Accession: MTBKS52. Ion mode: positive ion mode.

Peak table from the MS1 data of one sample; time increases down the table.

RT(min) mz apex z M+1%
1.17 101.033 1.3e1 - -
1.20 104.106 4.6e1 1 10
1.20 434.986 1.8e1 - -
1.21 242.988 6.4e1 - -
1.21 199.024 4.8e1 - -
1.21 147.075 4.6e1 - -
1.21 573.063 2.8e1 - -
1.22 410.016 3.4e1 - -
1.23 104.110 3.6e1 - -
1.24 143.967 2.4e1 - -
1.25 495.005 3.7e1 - -
1.25 275.995 3.3e1 - -
1.27 101.041 1.2e1 - -
1.28 127.042 2.5e1 - -
1.28 113.970 1.9e1 - -
1.29 111.048 1.4e1 - -
1.29 101.019 1.5e1 - -
1.30 162.083 5.0e1 - -
1.31 143.040 1.3e1 - -
1.31 116.032 5.3e0 - -
1.32 147.085 3.5e1 - -
1.33 145.049 1.1e1 - -
1.34 209.059 3.1e1 - -
1.35 143.962 1.6e1 - -
1.36 365.108 5.6e1 - -
1.36 311.073 1.1e1 - -
1.36 114.984 1.0e1 - -
1.36 117.936 7.1e0 - -
1.39 111.028 2.4e1 - -
1.39 159.966 9.3e0 - -
1.40 495.025 2.6e1 - -
1.40 130.972 4.6e1 - -
1.40 139.962 6.3e0 - -
1.41 130.965 2.8e1 - -
1.43 616.186 8.7e0 - -
1.43 703.099 7.4e0 - -
1.44 128.961 1.2e1 - -
1.44 202.945 1.1e1 - -
1.44 151.063 1.1e1 - -
1.48 101.062 9.1e0 - -
1.49 187.031 1.9e1 - -
1.49 186.965 1.0e1 - -
1.50 185.014 4.6e1 - -
1.50 123.060 2.4e1 - -
1.50 113.972 1.5e1 - -
1.51 130.045 2.7e1 - -
1.51 134.049 1.4e1 - -
1.51 185.009 5.8e1 - -
1.52 291.964 6.0e1 - -
1.52 426.005 1.0e1 - -
1.53 157.018 8.9e1 - -
1.53 147.034 8.3e1 - -
1.53 175.030 6.9e1 - -
1.53 409.020 6.9e1 - -
1.53 588.082 2.6e1 - -
1.53 133.065 6.1e0 - -
1.54 127.049 1.4e1 - -
1.54 297.081 9.1e0 - -
1.56 291.951 4.9e1 - -
1.56 338.106 4.9e1 - -
1.56 119.050 8.1e0 - -
1.59 158.966 8.8e1 1 7
1.59 137.068 9.1e0 - -
1.61 130.053 5.4e1 - -
1.61 210.926 1.0e1 - -
1.62 437.970 1.3e1 - -
1.62 156.962 1.0e1 - -
1.63 130.967 3.6e1 - -
1.64 159.963 1.3e1 - -
1.64 143.054 5.1e0 - -
1.65 117.929 4.1e0 - -
1.66 154.961 7.6e0 - -
1.66 101.036 6.8e0 - -
1.66 104.111 6.1e0 - -
1.69 102.057 5.1e0 - -
1.70 396.036 9.1e0 - -
1.72 130.975 4.2e1 - -
1.72 143.957 2.5e1 - -
1.73 146.944 7.1e0 - -
1.74 212.058 2.2e1 - -
1.74 148.057 1.7e1 - -
1.75 145.954 1.7e1 - -
1.76 236.933 1.1e1 - -
1.76 102.018 8.1e0 - -
1.78 210.946 7.1e0 - -
1.78 147.068 8.1e0 - -
1.79 643.156 7.2e1 - -
1.79 172.065 3.7e1 - -
1.80 308.088 5.1e1 - -
1.80 114.974 1.2e1 - -
1.82 261.098 5.5e1 - -
1.82 130.970 4.6e1 - -
1.82 115.037 4.1e0 - -
1.86 147.039 1.7e1 - -
1.86 148.070 1.1e1 - -
1.86 102.092 8.1e0 - -
1.88 119.058 1.5e1 - -
1.89 113.969 3.0e1 - -
1.92 193.936 1.0e1 - -
1.93 188.060 3.0e1 - -
1.95 134.042 5.1e0 - -
1.97 121.068 2.2e1 - -
1.97 129.036 1.3e1 - -
1.98 210.928 1.1e1 - -
2.00 113.967 3.7e1 - -
2.01 158.015 1.9e1 - -
2.01 202.954 1.4e1 - -
2.01 142.967 1.0e1 - -
2.02 129.057 5.1e0 - -
2.03 470.188 3.0e0 - -
2.04 143.952 1.3e1 - -
2.05 100.520 6.1e0 - -
2.05 182.976 2.4e1 - -
2.06 130.969 6.3e1 - -
2.07 145.944 1.7e1 - -
2.08 102.091 6.1e0 - -
2.08 282.939 4.1e0 - -
2.09 110.017 8.1e0 - -
2.11 193.931 8.1e0 - -
2.12 119.056 7.4e0 - -
2.13 142.958 7.1e0 - -
2.15 155.000 9.1e0 - -
2.17 157.041 1.2e1 - -
2.19 151.961 8.1e0 - -
2.20 141.962 8.2e1 - -
2.20 568.146 7.5e1 - -
2.21 128.950 2.3e1 - -
2.21 236.963 9.1e0 - -
2.22 113.967 3.4e1 - -
2.22 139.019 1.4e1 - -
2.22 100.504 6.1e0 - -
2.23 182.983 2.2e1 - -
2.23 114.973 1.3e1 - -
2.23 173.071 1.2e1 - -
2.30 149.955 1.4e1 - -
2.31 102.023 1.0e1 - -
2.32 109.032 9.8e0 - -
2.32 142.964 8.1e0 - -
2.32 132.110 6.1e0 - -
2.33 169.984 8.2e0 - -
2.33 187.963 8.1e0 - -
2.33 113.962 3.2e1 - -
2.34 130.969 7.8e1 - -
2.34 143.038 7.1e0 - -
2.35 236.941 9.1e0 - -
2.37 143.943 6.6e0 - -
2.38 165.059 5.1e0 - -
2.39 100.516 8.4e0 - -
2.39 102.017 8.1e0 - -
2.40 110.024 1.0e1 - -
2.41 158.002 2.0e1 - -
2.41 145.947 9.9e0 - -
2.46 199.989 4.1e0 - -
2.47 111.025 4.5e1 - -
2.49 100.511 1.1e1 - -
2.50 111.021 3.8e1 - -
2.50 113.963 2.7e1 - -
2.50 102.028 9.8e0 - -
2.50 153.954 6.1e0 - -
2.51 156.962 1.2e1 - -
2.52 102.008 7.8e0 - -
2.53 142.962 7.9e0 - -
2.55 172.001 1.9e1 - -
2.56 141.962 6.7e1 - -
2.56 101.047 1.0e1 - -
2.58 184.983 1.4e1 - -
2.60 159.963 1.2e1 - -
2.60 113.018 6.1e0 - -
2.60 130.967 6.9e1 - -
2.61 113.969 3.6e1 - -
2.62 114.968 1.7e1 - -
2.63 171.991 1.6e1 - -
2.64 308.083 5.7e1 - -
2.64 117.933 5.1e0 - -
2.66 423.177 2.6e1 - -
2.66 115.969 4.1e0 - -
2.69 110.012 1.1e1 - -
2.71 101.043 7.8e0 - -
2.71 406.162 1.8e1 - -
2.71 184.978 1.7e1 - -
2.72 113.968 3.6e1 - -
2.73 128.957 2.6e1 - -
2.73 130.021 5.7e0 - -
2.74 100.509 1.1e1 - -
2.74 208.946 9.2e0 - -
2.74 102.088 8.1e0 - -
2.75 187.961 7.1e0 - -
2.75 102.023 6.1e0 - -
2.76 141.960 6.7e1 - -
2.76 182.978 2.0e1 - -
2.77 139.025 1.4e1 - -
2.77 111.522 6.1e0 - -
2.78 143.963 1.5e1 - -
2.82 113.963 3.4e1 - -
2.82 130.971 7.0e1 - -
2.83 141.963 6.7e1 - -
2.84 182.992 1.8e1 - -
2.87 113.968 3.7e1 - -
2.89 143.043 5.1e0 - -
2.92 202.958 1.7e1 - -
2.93 143.969 8.5e0 - -
2.95 130.971 6.8e1 - -
2.98 186.961 4.9e1 - -
2.98 102.016 9.3e0 - -
2.98 158.002 3.0e1 - -
2.99 208.936 8.0e0 - -
3.01 201.009 1.5e1 - -
3.04 130.969 6.1e1 - -
3.04 101.049 8.1e0 - -
3.04 112.015 1.8e1 - -
3.05 159.972 1.8e1 - -
3.06 139.031 1.6e1 - -
3.07 111.024 6.0e1 - -
3.09 114.971 7.6e0 - -
3.09 142.961 7.0e0 - -
3.10 101.044 1.0e1 - -
3.11 113.960 2.0e1 - -
3.14 202.944 8.7e0 - -
3.15 158.005 2.6e1 - -
3.15 110.015 1.6e1 - -
3.15 141.004 6.2e0 - -
3.15 119.069 4.3e0 - -
3.15 144.974 4.1e0 - -
3.16 149.962 1.2e1 - -
3.17 130.968 7.7e1 - -
3.17 145.930 8.1e0 - -
3.19 139.020 1.1e1 - -
3.20 113.962 3.2e1 - -
3.22 307.169 9.0e1 - -
3.22 484.049 3.6e1 - -
3.22 412.088 1.8e1 - -
3.22 438.135 7.1e0 - -
3.22 179.064 6.1e0 - -
3.24 241.889 4.9e0 - -
3.25 128.961 1.8e1 - -
3.25 101.046 1.5e1 - -
3.26 139.028 1.6e1 - -
3.26 155.987 3.7e0 - -
3.27 159.989 8.9e0 - -
3.28 112.017 1.9e1 - -
3.28 115.973 7.1e0 - -
3.29 102.086 9.1e0 - -
3.30 130.971 8.0e1 - -
3.30 149.955 1.1e1 - -
3.31 200.999 7.1e0 - -
3.31 186.960 5.8e1 - -
3.31 145.972 3.0e0 - -
3.32 141.962 6.2e1 - -
3.32 113.971 3.4e1 - -
3.35 102.028 1.0e1 - -
3.35 727.192 7.4e0 - -
3.36 205.077 6.1e0 - -
3.37 130.968 6.4e1 - -
3.37 102.097 8.5e0 - -
3.37 113.982 1.5e1 - -
3.38 100.506 7.9e0 - -
3.39 110.023 1.8e1 - -
3.42 140.047 1.1e1 - -
3.44 581.183 1.1e1 - -
3.46 112.020 2.1e1 - -
3.46 100.506 9.1e0 - -
3.47 154.990 1.5e1 - -
3.47 111.516 9.1e0 - -
3.48 182.995 1.1e1 - -
3.49 111.022 6.2e1 - -
3.49 159.964 1.6e1 - -
3.50 141.961 6.3e1 - -
3.51 113.962 3.2e1 - -
3.52 102.092 9.1e0 - -
3.52 111.521 7.0e0 - -
3.56 348.127 2.9e1 - -
3.57 102.012 6.1e0 - -
3.58 111.017 4.9e1 - -
3.58 158.008 3.5e1 - -
3.59 172.004 1.8e1 - -
3.59 156.978 1.7e1 - -
3.59 113.969 3.4e1 - -
3.59 128.961 1.9e1 - -
3.61 613.147 7.6e1 - -
3.61 724.032 5.1e0 - -
3.62 201.014 1.2e1 - -
3.62 129.057 5.5e0 - -
3.64 392.076 1.2e1 - -
3.64 130.018 7.1e0 - -
3.65 186.962 6.5e1 - -
3.65 145.929 9.1e0 - -
3.66 178.076 8.1e0 - -
3.67 182.979 2.2e1 - -
3.67 102.022 1.6e1 - -
3.68 110.021 3.1e1 - -
3.68 110.521 7.1e0 - -
3.68 165.056 6.1e0 - -
3.70 130.012 1.4e1 - -
3.71 129.051 8.1e0 - -
3.73 139.030 1.2e1 - -
3.75 141.964 5.5e1 - -
3.75 457.125 1.1e1 - -
3.76 112.015 1.9e1 - -
3.77 112.959 7.1e0 - -
3.80 338.553 8.4e1 - -
3.80 1794.239 4.2e1 1 114
3.80 101.050 1.1e1 - -
3.81 608.619 7.4e1 - -
3.81 1742.325 6.9e1 - -
3.83 102.023 1.8e1 - -
3.83 651.083 1.4e1 - -
3.84 732.024 1.6e1 - -
3.85 112.015 2.0e1 - -
3.86 601.141 2.9e1 - -
3.87 111.019 4.7e1 - -
3.89 588.135 5.4e1 - -
3.92 186.962 4.5e1 - -
3.92 668.056 1.1e1 - -
3.94 143.963 9.1e0 - -
3.95 110.021 2.3e1 - -
3.96 158.009 3.3e1 - -
3.97 130.970 8.3e1 - -
3.98 156.969 1.6e1 - -
3.99 110.023 2.4e1 - -
4.01 128.953 2.3e1 - -
4.02 186.963 6.8e1 - -
4.02 100.506 1.0e1 - -
4.03 112.023 2.7e1 - -
4.04 113.977 1.6e1 - -
4.05 569.165 5.9e1 - -
4.05 570.727 9.1e0 - -
4.05 100.514 8.5e0 - -
4.06 547.140 5.1e1 - -
4.06 659.089 4.1e1 - -
4.08 959.165 4.3e1 - -
4.11 112.019 2.2e1 - -
4.12 141.958 4.7e1 - -
4.12 159.970 1.6e1 - -
4.13 113.963 1.7e1 - -
4.14 102.030 1.0e1 - -
4.16 597.164 4.6e1 - -
4.16 1153.297 3.6e1 - -
4.19 113.967 3.4e1 - -
4.19 199.054 2.3e1 - -
4.20 159.102 5.3e1 - -
4.21 634.196 4.2e1 - -
4.22 655.224 4.0e1 - -
4.23 128.977 1.1e1 - -
4.28 113.964 3.8e1 - -
4.28 149.959 1.0e1 - -
4.30 533.153 9.1e0 - -
4.32 141.961 5.6e1 - -
4.32 345.590 1.4e1 - -
4.33 102.009 1.0e1 - -
4.33 114.967 6.9e0 - -
4.34 111.022 9.1e1 - -
4.34 101.054 7.2e0 - -
4.35 112.018 3.0e1 - -
4.35 171.989 1.3e1 - -
4.36 110.021 3.1e1 - -
4.36 128.950 2.6e1 - -
4.37 158.009 3.6e1 - -
4.38 154.985 1.6e1 - -
4.42 789.977 1.8e1 - -
4.43 340.044 5.8e1 - -
4.43 792.472 1.0e1 - -
4.46 139.021 1.2e1 - -
4.47 101.044 8.3e0 - -
4.48 154.989 1.8e1 - -
4.49 156.969 1.7e1 - -
4.50 172.003 2.0e1 - -
4.50 100.506 1.4e1 - -
4.52 802.226 4.1e1 - -
4.53 779.122 2.4e1 - -
4.53 681.152 8.1e0 - -
4.54 596.183 6.0e1 - -
4.54 171.994 2.5e1 - -
4.56 130.970 8.7e1 - -
4.57 130.007 1.2e1 - -
4.57 186.959 7.9e1 - -
4.57 141.964 5.7e1 - -
4.58 119.060 7.1e0 - -
4.59 809.186 4.1e1 - -
4.59 110.017 3.0e1 - -
4.62 685.201 9.1e0 - -
4.63 369.117 3.5e1 - -
4.63 560.215 1.3e1 - -
4.65 593.160 8.2e1 - -
4.65 423.122 1.3e1 - -
4.66 137.063 2.3e1 - -
4.66 411.144 7.1e0 - -
4.71 596.247 6.1e0 - -
4.72 186.962 7.3e1 - -
4.72 112.018 3.3e1 - -
4.72 113.962 2.1e1 - -
4.72 156.966 1.7e1 - -
4.72 102.013 1.5e1 - -
4.75 110.018 3.1e1 - -
4.75 114.972 9.5e0 - -
4.76 110.021 2.7e1 - -
4.76 655.276 1.6e1 - -
4.77 113.968 3.7e1 - -
4.80 128.954 3.7e1 - -
4.82 159.965 1.6e1 - -
4.83 147.041 4.2e1 - -
